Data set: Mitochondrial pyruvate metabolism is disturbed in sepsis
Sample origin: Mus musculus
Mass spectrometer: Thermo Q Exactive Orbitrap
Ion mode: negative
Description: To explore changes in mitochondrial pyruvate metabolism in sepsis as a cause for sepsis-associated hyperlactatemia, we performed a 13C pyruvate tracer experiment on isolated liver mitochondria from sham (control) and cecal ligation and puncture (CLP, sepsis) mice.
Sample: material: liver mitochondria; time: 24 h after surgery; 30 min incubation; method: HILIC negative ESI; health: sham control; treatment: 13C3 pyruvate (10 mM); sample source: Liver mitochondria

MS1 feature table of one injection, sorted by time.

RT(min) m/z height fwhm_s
1.43 400.975 5.4e5 21
1.46 155.001 7.5e5 25
1.46 318.972 6.2e5 24
1.48 145.062 5.9e6 2
1.48 432.046 8.8e5 4
1.48 514.050 5.6e5 3
1.48 320.032 5.4e5 4
1.49 186.038 5.2e6 3
1.49 398.118 2.6e6 3
1.49 131.046 2.4e6 3
1.49 213.049 1.8e6 3
1.49 268.040 1.4e6 3
1.49 480.122 1.4e6 3
1.49 156.028 1.4e6 4
1.49 296.050 1.3e6 4
1.49 350.042 1.2e6 3
1.49 295.050 5.8e5 3
1.49 562.125 5.7e5 4
1.49 378.052 5.3e5 4
1.49 377.053 4.7e5 4
1.50 316.114 8.6e6 4
1.50 227.064 6.1e6 3
1.50 214.048 5.9e6 3
1.50 104.035 5.1e6 4
1.50 242.079 2.3e6 4
1.50 309.066 2.0e6 3
1.50 175.072 1.5e6 3
1.50 202.083 1.4e6 3
1.50 391.069 1.1e6 3
1.50 272.085 7.9e5 2
1.50 473.073 6.3e5 4
1.51 124.007 9.5e6 3
1.51 91.050 4.2e6 3
1.51 173.053 4.2e6 3
1.51 170.043 2.4e6 3
1.51 88.040 2.0e6 3
1.51 206.010 1.3e6 3
1.51 127.051 1.0e6 3
1.51 255.055 9.8e5 3
1.51 337.057 9.2e5 3
1.51 146.065 8.5e5 3
1.51 419.061 6.4e5 3
1.51 252.045 5.4e5 3
1.51 334.047 5.4e5 3
1.51 288.012 4.6e5 3
1.52 118.051 5.1e6 3
1.52 200.053 4.1e6 3
1.52 216.098 2.0e6 3
1.52 89.024 1.8e6 5
1.52 191.067 1.0e6 3
1.52 282.056 1.0e6 3
1.52 328.122 7.1e5 3
1.52 141.020 6.4e5 8
1.52 364.058 6.4e5 2
1.52 325.123 5.3e5 3
1.52 218.077 4.6e5 3
1.53 179.056 6.6e6 3
1.53 186.100 3.7e6 3
1.53 159.077 2.8e6 2
1.53 239.076 2.6e6 3
1.53 246.120 2.1e6 3
1.53 321.078 8.5e5 3
1.53 298.112 7.9e5 2
1.53 71.014 7.7e5 3
1.53 259.103 6.1e5 3
1.53 181.071 4.7e5 2
1.54 565.136 5.6e6 3
1.54 645.185 3.1e6 3
1.54 113.024 2.6e6 48
1.54 143.035 1.7e6 10
1.54 647.138 1.5e6 2
1.54 505.114 1.3e6 3
1.54 189.088 1.2e6 2
1.54 587.118 8.0e5 2
1.54 274.139 7.2e5 2
1.54 727.187 7.1e5 3
1.54 232.093 6.8e5 3
1.54 542.169 6.4e5 2
1.54 569.181 5.4e5 2
1.54 97.029 5.0e5 9
1.55 161.045 6.7e6 12
1.55 423.110 5.7e6 3
1.55 469.116 2.0e6 3
1.55 847.227 1.4e6 3
1.55 807.235 9.7e5 3
1.55 99.009 9.6e5 14
1.55 499.106 7.4e5 3
1.55 75.915 7.1e5 4
1.55 192.087 6.8e5 16
1.56 503.160 6.1e6 3
1.56 825.246 3.6e6 3
1.56 75.916 2.9e6 3
1.56 927.275 9.6e5 3
1.56 501.192 9.1e5 10
1.56 549.166 6.0e5 3
1.56 457.048 5.2e5 3
1.56 867.255 5.1e5 2
1.57 845.274 1.4e7 3
1.57 460.165 6.1e6 4
1.57 725.233 4.6e6 3
1.57 433.165 1.4e6 11
1.57 531.203 1.1e6 4
1.57 458.046 9.5e5 3
1.57 517.187 7.8e5 9
1.57 705.204 6.9e5 3
1.57 905.294 6.7e5 3
1.58 75.916 1.3e7 2
1.58 665.213 7.1e6 3
1.58 1007.323 2.6e6 3
1.58 433.118 8.8e5 8
1.59 401.108 1.8e6 9
1.59 341.091 1.6e6 8
1.59 100.284 1.0e6 14
1.59 402.117 9.7e5 5
1.59 418.126 4.9e5 9
1.60 400.916 4.9e5 8
1.61 684.213 4.7e6 3
1.61 76.139 3.4e6 4
1.61 119.034 2.5e6 4
1.61 170.808 1.2e6 7
1.61 113.930 1.2e6 4
1.61 431.138 1.0e6 9
1.61 445.154 7.6e5 13
1.61 399.112 7.5e5 6
1.61 76.250 6.1e5 4
1.61 413.128 5.5e5 6
1.61 128.586 4.7e5 7
1.62 89.024 5.4e6 5
1.62 82.585 4.8e6 5
1.62 417.123 3.4e6 9
1.62 729.228 3.4e6 7
1.62 432.133 3.2e6 9
1.62 388.107 2.7e6 9
1.62 684.197 2.6e6 5
1.62 429.123 1.1e6 9
1.62 82.697 1.1e6 4
1.62 443.138 8.4e5 9
1.62 441.123 7.3e5 5
1.62 415.108 6.8e5 7
1.63 681.208 1.2e6 5
1.63 384.112 8.7e5 10
1.64 89.023 5.1e6 2
1.64 71.013 1.9e6 4
1.64 339.090 7.6e5 5
1.64 429.160 7.2e5 6
1.64 683.410 5.1e5 6
1.65 430.155 9.1e5 10
1.65 827.263 6.9e5 3
1.65 433.136 5.5e5 7
1.66 446.150 5.2e6 11
1.66 556.165 8.7e5 9
1.66 141.019 6.1e5 6
1.67 75.916 1.1e7 3
1.67 161.045 4.4e6 5
1.67 487.177 2.5e6 17
1.67 466.122 2.2e6 9
1.67 82.585 1.8e6 9
1.67 341.092 1.4e6 9
1.67 473.161 7.9e5 15
1.67 71.014 6.9e5 6
1.67 85.279 6.0e5 15
1.68 113.024 2.2e6 7
1.68 114.056 1.9e6 7
1.68 79.957 5.6e5 2
1.68 401.114 4.7e6 14
1.68 221.066 3.5e6 10
1.68 159.029 1.6e6 5
1.68 75.009 1.0e6 7
1.68 253.092 6.3e5 11
1.69 402.117 9.2e5 7
1.69 130.944 6.9e5 3
1.70 212.074 7.9e6 6
1.70 179.056 2.4e6 5
1.70 545.219 7.0e5 10
1.70 99.146 4.9e5 5
1.71 208.059 2.8e6 2
1.71 99.147 2.1e6 3
1.71 158.939 1.7e6 3
1.71 379.080 1.2e6 19
1.71 211.063 9.5e5 6
1.71 137.547 9.3e5 10
1.71 71.013 6.2e5 6
1.71 388.125 6.1e5 12
1.72 473.059 4.9e6 14
1.72 404.102 3.8e6 17
1.72 377.083 3.4e6 20
1.72 180.087 3.3e6 9
1.72 208.069 2.8e6 9
1.72 208.057 1.5e6 2
1.72 712.232 1.3e6 10
1.72 458.186 7.3e5 11
1.72 203.055 6.0e5 26
1.72 99.926 5.7e5 169
1.72 208.055 5.7e5 11
1.72 896.298 4.7e5 13
1.72 527.209 4.6e5 12
1.73 116.928 3.4e6 6
1.73 235.973 2.5e6 6
1.73 208.068 2.2e6 6
1.73 130.944 1.6e6 3
